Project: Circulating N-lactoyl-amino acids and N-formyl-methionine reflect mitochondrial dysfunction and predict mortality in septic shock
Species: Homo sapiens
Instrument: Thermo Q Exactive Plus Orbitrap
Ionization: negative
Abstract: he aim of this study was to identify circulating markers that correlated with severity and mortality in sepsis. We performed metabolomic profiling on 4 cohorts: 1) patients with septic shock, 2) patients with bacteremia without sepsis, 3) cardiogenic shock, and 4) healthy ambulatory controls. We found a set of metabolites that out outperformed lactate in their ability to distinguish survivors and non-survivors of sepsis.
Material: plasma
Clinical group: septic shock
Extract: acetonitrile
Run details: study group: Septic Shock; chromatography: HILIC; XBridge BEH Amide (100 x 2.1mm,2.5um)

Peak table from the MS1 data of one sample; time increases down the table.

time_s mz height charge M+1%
234 363.049 9.4e4 - -
234 215.042 9.4e4 - -
234 140.010 8.9e4 - -
234 118.041 7.4e4 - -
234 124.040 6.4e4 - -
234 399.166 6.2e4 - -
236 287.054 8.3e5 - -
236 525.271 5.1e5 1 29
236 506.113 4.8e5 1 28
236 289.998 2.7e5 - -
236 289.051 2.5e5 - -
236 189.034 1.9e5 - -
236 132.013 1.8e5 - -
236 161.082 1.7e5 - -
236 233.103 1.6e5 - -
236 206.057 8.5e4 - -
236 134.036 7.2e4 - -
236 467.229 6.8e4 - -
236 269.051 6.7e4 - -
237 262.987 1.1e6 1 9
237 201.054 1.1e6 1 7
237 229.145 1.0e6 1 14
237 184.062 3.4e5 - -
237 325.081 3.1e5 - -
237 143.035 2.7e5 - -
237 142.020 2.3e5 - -
237 189.113 1.5e5 - -
237 170.057 1.5e5 - -
237 159.066 1.5e5 - -
237 319.047 1.4e5 - -
237 513.270 8.7e4 - -
237 235.073 8.1e4 - -
237 299.161 7.8e4 - -
238 82.954 1.0e6 - -
238 347.171 4.1e5 1 14
238 84.951 3.9e5 - -
238 172.098 3.8e5 - -
238 223.098 3.2e5 1 16
238 83.050 2.2e5 - -
238 441.213 1.7e5 - -
238 116.973 1.7e5 - -
238 181.124 1.6e5 - -
238 228.028 1.4e5 - -
238 236.056 1.2e5 - -
238 127.001 9.4e4 - -
238 271.155 9.2e4 - -
238 74.962 7.1e4 - -
238 255.822 6.5e4 - -
239 124.002 2.6e5 - -
239 279.099 2.1e5 - -
239 80.965 1.7e5 - -
239 110.976 1.2e5 - -
239 106.041 7.4e4 - -
241 606.188 6.3e5 1 28
241 245.093 3.3e5 - -
241 156.991 3.0e5 - -
241 464.114 8.3e4 - -
241 273.092 7.5e4 - -
241 264.982 6.3e4 - -
242 178.018 6.2e5 - -
242 343.067 5.0e5 1 13
242 637.176 3.8e5 - -
242 225.065 3.7e5 - -
242 116.018 3.7e5 - -
242 685.927 3.5e5 - -
242 214.109 2.9e5 - -
242 228.064 2.5e5 - -
242 194.906 2.1e5 - -
242 613.906 2.1e5 - -
242 223.039 1.9e5 - -
242 119.017 1.8e5 - -
242 307.991 1.6e5 - -
242 319.000 1.6e5 - -
242 259.119 1.5e5 - -
242 245.114 1.4e5 - -
242 119.947 1.1e5 - -
242 687.925 1.1e5 - -
242 371.105 1.1e5 - -
242 615.903 6.4e4 - -
243 116.050 9.1e5 - -
243 239.059 7.0e5 - -
243 327.072 5.5e5 - -
243 285.086 5.2e5 - -
243 330.138 4.9e5 - -
243 116.929 4.6e5 - -
243 315.042 4.4e5 - -
243 487.113 3.9e5 - -
243 204.080 3.9e5 - -
243 447.260 3.6e5 - -
243 142.066 2.6e5 - -
243 182.032 2.1e5 - -
243 335.135 2.0e5 - -
243 277.015 1.8e5 - -
243 243.018 1.4e5 - -
243 187.072 1.3e5 - -
243 208.935 1.1e5 - -
243 307.104 8.0e4 - -
244 227.104 1.4e6 - -
244 407.173 1.1e6 - -
244 282.989 9.9e5 - -
244 429.154 9.8e5 - -
244 465.138 4.6e5 - -
244 291.099 4.4e5 - -
244 315.096 4.1e5 - -
244 175.098 3.7e5 - -
244 144.067 3.1e5 - -
244 491.287 2.1e5 - -
244 167.997 2.0e5 - -
244 263.080 1.9e5 - -
244 343.995 1.5e5 - -
244 319.067 9.1e4 - -
244 114.056 6.7e4 - -
245 370.999 1.1e6 - -
245 182.028 8.3e5 - -
245 288.986 6.6e5 - -
245 276.077 6.6e5 - -
245 363.166 5.2e5 - -
245 283.130 4.7e5 - -
245 289.998 2.8e5 - -
245 259.013 2.1e5 - -
245 383.146 1.4e5 - -
246 89.016 1.4e6 - -
246 285.146 1.2e6 - -
246 223.082 8.4e5 - -
246 344.135 5.7e5 - -
246 243.968 4.9e5 - -
246 270.975 4.8e5 - -
246 283.030 4.8e5 - -
246 147.030 4.7e5 - -
246 165.069 4.7e5 - -
246 103.004 4.4e5 - -
246 192.066 4.2e5 - -
246 261.079 3.7e5 - -
246 199.038 3.1e5 - -
246 361.223 2.7e5 - -
246 192.998 2.6e5 - -
246 235.045 2.6e5 - -
246 144.045 2.5e5 - -
246 276.085 2.4e5 - -
246 445.244 2.4e5 - -
246 246.075 2.0e5 - -
246 153.042 1.7e5 - -
246 72.009 1.7e5 - -
246 154.012 1.6e5 - -
246 403.161 1.6e5 - -
248 206.046 1.3e6 - -
248 207.077 1.3e6 1 11
248 224.022 1.0e6 - -
248 269.088 9.0e5 - -
248 193.062 5.0e5 - -
248 162.023 3.0e5 - -
248 222.011 2.9e5 - -
248 114.024 2.7e5 - -
248 222.030 2.5e5 - -
248 253.093 2.4e5 - -
248 233.067 2.1e5 - -
248 269.979 1.5e5 - -
249 293.033 1.5e6 - -
249 182.066 1.4e6 - -
249 115.020 1.2e6 - -
249 171.027 1.1e6 - -
249 275.114 9.1e5 - -
249 683.911 8.5e5 - -
249 160.040 8.3e5 - -
249 204.048 7.5e5 - -
249 945.924 7.2e5 - -
249 204.030 7.0e5 - -
249 296.043 5.2e5 - -
249 773.944 4.6e5 - -
249 217.012 3.6e5 - -
249 685.909 3.3e5 - -
249 781.812 3.1e5 - -
249 174.077 2.6e5 - -
249 925.719 2.0e5 - -
249 79.990 2.0e5 - -
250 627.375 9.4e5 - -
250 193.071 5.9e5 - -
250 746.906 3.9e5 - -
250 287.990 1.9e5 - -
251 200.061 9.4e5 - -
251 88.569 6.9e5 - -
251 89.484 6.7e5 - -
251 74.025 2.1e5 - -
252 280.070 1.2e6 - -
252 244.094 8.6e5 - -
252 313.057 7.1e5 - -
252 279.087 5.8e5 - -
252 204.067 3.9e5 - -
252 152.035 3.4e5 - -
252 221.006 2.2e5 - -
252 202.072 1.9e5 - -
253 261.088 6.4e5 - -
253 797.829 3.7e5 - -
253 248.973 2.0e5 - -
255 190.072 9.9e5 - -
255 131.084 4.5e5 - -
255 298.990 4.3e5 - -
255 158.082 3.9e5 - -
255 159.077 3.2e5 - -
255 163.061 3.2e5 - -
255 212.090 2.4e5 - -
255 269.055 1.6e5 - -
255 979.935 1.3e5 - -
256 73.030 1.3e6 - -
256 879.895 1.1e6 - -
256 223.098 8.5e5 1 15
256 86.207 8.3e5 - -
256 116.072 7.7e5 - -
256 233.085 5.3e5 - -
256 940.925 4.6e5 1 21
256 90.205 4.2e5 - -
256 88.040 3.3e5 - -
256 935.933 3.1e5 - -
256 186.077 2.4e5 - -
256 263.096 1.7e5 - -
256 182.049 1.6e5 - -
256 553.229 1.2e5 - -
256 251.129 1.2e5 - -
256 273.171 9.9e4 - -
256 489.271 6.4e4 - -
257 868.888 1.3e6 1 21
257 96.212 5.2e5 - -
257 299.026 4.8e5 - -
257 419.229 3.6e5 - -
257 860.865 3.2e5 1 26
257 421.126 2.9e5 - -
257 233.078 2.4e5 - -
257 302.055 2.3e5 - -
257 203.589 1.9e5 - -
257 161.082 1.9e5 - -
257 143.046 1.5e5 - -
257 506.113 1.5e5 - -
257 443.229 1.2e5 - -
257 859.809 1.1e5 - -
257 441.213 1.1e5 - -
258 541.265 1.3e6 1 30
258 253.108 8.9e5 - -
258 90.206 6.6e5 - -
258 821.852 4.6e5 1 20
258 857.851 3.9e5 - -
258 193.964 3.6e5 - -
258 239.129 3.4e5 - -
258 253.072 3.4e5 - -
258 275.089 2.8e5 - -
258 86.431 2.1e5 - -
258 90.427 1.8e5 - -
258 188.093 1.7e5 - -
258 775.135 1.7e5 - -
258 281.249 1.1e5 - -
258 199.170 8.8e4 - -
259 153.030 1.3e6 - -
259 91.051 4.5e5 - -
259 575.171 4.0e5 1 24
259 165.077 3.8e5 - -
259 350.088 3.6e5 - -
259 895.888 3.3e5 1 40
259 183.139 2.5e5 - -
259 534.166 2.0e5 - -
259 244.059 1.9e5 - -
259 200.104 1.8e5 - -
259 326.074 1.8e5 - -
259 363.105 1.7e5 - -
259 194.046 1.4e5 - -
259 203.093 1.4e5 - -
259 293.176 1.4e5 - -
259 776.791 1.2e5 - -
259 110.025 8.5e4 - -
259 158.939 7.8e4 - -
259 239.077 7.3e4 - -
259 419.193 7.2e4 - -
259 183.041 7.2e4 - -
259 223.064 6.4e4 - -
260 417.213 1.4e6 1 18
260 379.034 1.4e6 1 13
260 216.088 6.4e5 - -
260 483.151 3.4e5 - -
260 294.113 2.9e5 2 35
260 171.066 2.6e5 - -
260 431.192 2.3e5 - -
260 281.103 2.3e5 - -
260 348.103 2.0e5 - -
260 175.097 2.0e5 - -
260 144.030 1.7e5 - -
260 127.076 1.6e5 - -
260 173.082 1.5e5 - -
260 289.166 1.2e5 - -
260 184.013 1.1e5 - -
260 377.146 1.1e5 - -
260 306.058 1.1e5 - -
260 157.087 9.3e4 - -
260 323.113 9.0e4 - -
260 197.082 8.8e4 - -
260 241.145 8.0e4 - -
260 279.233 7.8e4 - -
261 527.213 1.1e6 1 29
261 325.096 1.1e6 1 12
261 959.870 1.0e6 1 30
261 174.077 3.2e5 - -
261 233.058 2.9e5 - -
261 140.010 2.4e5 - -
261 539.250 2.3e5 1 28
261 235.003 2.2e5 - -
261 212.002 2.0e5 - -
261 96.021 1.4e5 - -
261 350.039 1.3e5 - -
261 139.026 1.3e5 - -
261 124.023 1.2e5 - -
261 168.012 8.7e4 - -
261 187.098 8.4e4 - -
261 333.192 8.3e4 - -
261 410.060 7.5e4 - -
261 127.015 6.9e4 - -
261 394.029 6.5e4 - -
263 312.109 9.3e5 - -
263 244.094 8.2e5 1 12
263 154.062 4.3e5 - -
263 271.032 2.8e5 - -
263 288.091 2.0e5 - -
263 244.083 1.2e5 - -
263 231.018 8.7e4 - -
263 219.124 8.3e4 - -
263 140.035 8.3e4 - -
263 767.351 7.2e4 - -
263 165.005 6.2e4 - -
264 613.359 9.2e5 1 35
264 142.051 6.4e5 - -
264 415.198 5.2e5 - -
264 429.177 3.7e5 1 26
264 922.900 3.6e5 - -
264 102.056 2.0e5 - -
264 376.200 1.6e5 - -
264 288.986 1.4e5 - -
264 300.039 1.3e5 - -
264 231.069 1.2e5 - -
264 237.113 1.1e5 - -
264 414.096 9.3e4 - -
264 207.087 8.3e4 - -
265 158.082 6.3e5 - -
265 261.028 5.4e5 - -
265 303.072 4.2e5 - -
265 181.123 3.2e5 - -
265 286.039 2.1e5 - -
265 318.102 1.9e5 - -
265 925.900 1.6e5 - -
265 277.119 1.1e5 - -
265 127.040 8.6e4 - -
266 155.108 5.7e5 - -
266 212.090 3.8e5 - -
266 131.084 3.6e5 - -
266 200.986 2.8e5 - -
266 195.063 1.9e5 - -
266 143.108 1.1e5 - -
266 136.040 7.9e4 - -
266 211.072 7.7e4 - -
266 106.041 7.5e4 - -
267 267.124 1.3e6 1 14
267 223.098 5.8e5 - -
267 797.829 5.4e5 1 16
267 243.018 4.1e5 - -
267 172.061 4.0e5 - -
267 156.067 3.7e5 - -
267 249.113 3.3e5 - -
267 219.077 3.1e5 - -
267 277.083 1.9e5 - -
267 859.832 1.8e5 - -
267 128.072 1.6e5 - -
267 213.088 1.1e5 - -
269 957.890 2.0e5 - -
269 130.137 1.7e5 - -
269 170.082 1.7e5 - -
269 406.045 1.5e5 - -
269 282.156 9.9e4 - -
269 122.025 6.3e4 - -
270 152.996 7.0e5 - -
270 98.025 6.7e5 - -
270 929.851 3.0e5 - -
270 106.066 2.2e5 - -
270 237.077 1.6e5 - -
270 241.093 1.5e5 - -
270 181.014 1.3e5 - -
270 833.805 1.2e5 - -
270 342.106 1.0e5 - -
270 349.017 8.0e4 - -
270 879.832 6.2e4 - -
270 261.055 6.1e4 - -
271 936.916 1.2e6 1 28
271 381.152 1.1e6 - -
271 211.082 9.1e5 - -
271 249.079 7.1e5 - -
271 74.025 7.1e5 - -
271 312.130 5.4e5 - -
271 309.100 3.6e5 - -
271 275.071 3.4e5 - -
271 317.051 2.3e5 - -
271 150.056 1.8e5 - -
271 270.135 1.5e5 - -
271 257.114 1.4e5 - -
271 315.072 1.4e5 - -
271 242.065 1.2e5 - -
271 320.116 1.0e5 - -
